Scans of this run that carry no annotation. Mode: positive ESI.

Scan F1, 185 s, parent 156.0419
156.0419=100; 113.9635=22; 74.0966=18; 72.9373=17; 130.0628=12; 115.9639=10; 131.9737=6; 90.9477=4; 74.9377=3; 114.9645=3

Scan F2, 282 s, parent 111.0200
88.0042=100; 70.9420=46; 97.0095=40; 87.0041=35; 89.0019=30; 88.9524=14; 98.0070=10; 77.9987=9; 70.9581=8; 69.9342=5

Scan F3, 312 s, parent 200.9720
155.9745=100; 57.0702=68; 117.9594=64; 177.9568=57; 147.0903=33; 71.0856=32; 200.9721=28; 114.9568=28; 137.9640=28; 179.1672=27

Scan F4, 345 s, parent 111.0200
88.0042=100; 87.0040=56; 97.0095=41; 70.9420=37; 89.0019=27; 88.9523=12; 98.0072=8; 77.9989=8; 96.0092=6; 70.9581=5

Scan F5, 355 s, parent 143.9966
122.0191=100; 121.9660=95; 84.9597=90; 120.9647=34; 116.9717=20; 79.0180=16; 62.9294=15; 102.9702=14; 120.0234=14; 103.9554=10

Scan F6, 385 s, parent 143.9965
121.9660=100; 84.9597=84; 122.0191=71; 79.0180=56; 120.9647=38; 116.9717=28; 88.0230=19; 70.0129=19; 62.9293=16; 103.9555=12

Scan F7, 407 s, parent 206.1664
115.9640=100; 191.1426=52; 133.9743=30; 184.0008=18; 165.9904=12; 113.9634=10; 116.0524=5; 165.1140=5; 156.9902=4; 84.9595=3

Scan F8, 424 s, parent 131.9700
88.0042=100; 89.0019=58; 97.0094=47; 115.9640=27; 72.9373=27; 90.9032=23; 98.0071=19; 113.9638=16; 62.9293=11; 117.9594=10

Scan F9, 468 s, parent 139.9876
116.9717=100; 57.9352=16; 98.9612=10; 74.0966=6; 139.9876=5; 72.9373=2; 67.9351=1; 117.9756=1; 56.9652=1; 113.9637=1

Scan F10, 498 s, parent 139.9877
116.9717=100; 57.9352=17; 98.9612=9; 139.9876=5; 74.0966=4; 117.9755=1; 126.9668=1

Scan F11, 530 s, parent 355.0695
91.0573=100; 73.0471=62; 285.0085=62; 355.0702=46; 95.0158=28; 93.0367=17; 131.0886=16; 117.0728=8; 61.0108=8; 75.0263=8

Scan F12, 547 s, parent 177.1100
177.1137=100; 153.9368=33; 136.0867=19; 88.0215=11; 135.9264=10; 85.8641=5; 65.0789=4

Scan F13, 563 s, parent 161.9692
111.9678=100; 132.8608=51; 59.0478=44

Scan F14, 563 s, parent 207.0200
115.9638=100; 133.9742=24; 165.1137=15; 165.9903=12; 184.0017=9; 166.0973=4; 116.9716=3; 156.9904=3; 124.0861=2; 89.9747=2

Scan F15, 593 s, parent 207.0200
115.9639=100; 133.9744=29; 184.0014=11; 165.9905=9; 156.9907=5; 116.9720=2; 122.9240=1; 96.8551=1

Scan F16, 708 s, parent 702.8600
226.9515=100; 90.9766=52; 158.9639=50; 362.9275=9; 657.5059=2; 91.1072=2; 123.8728=2; 200.0112=2; 67.9333=2

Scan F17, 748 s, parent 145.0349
122.0191=100; 121.9660=73; 84.9596=13; 62.9294=12; 103.9555=10; 126.9555=9; 90.9477=7; 118.9673=6; 97.0074=5; 72.9373=5

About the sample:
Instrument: Q Exactive
Run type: blank
Project: ABX 3D Mouse Plates 22-28
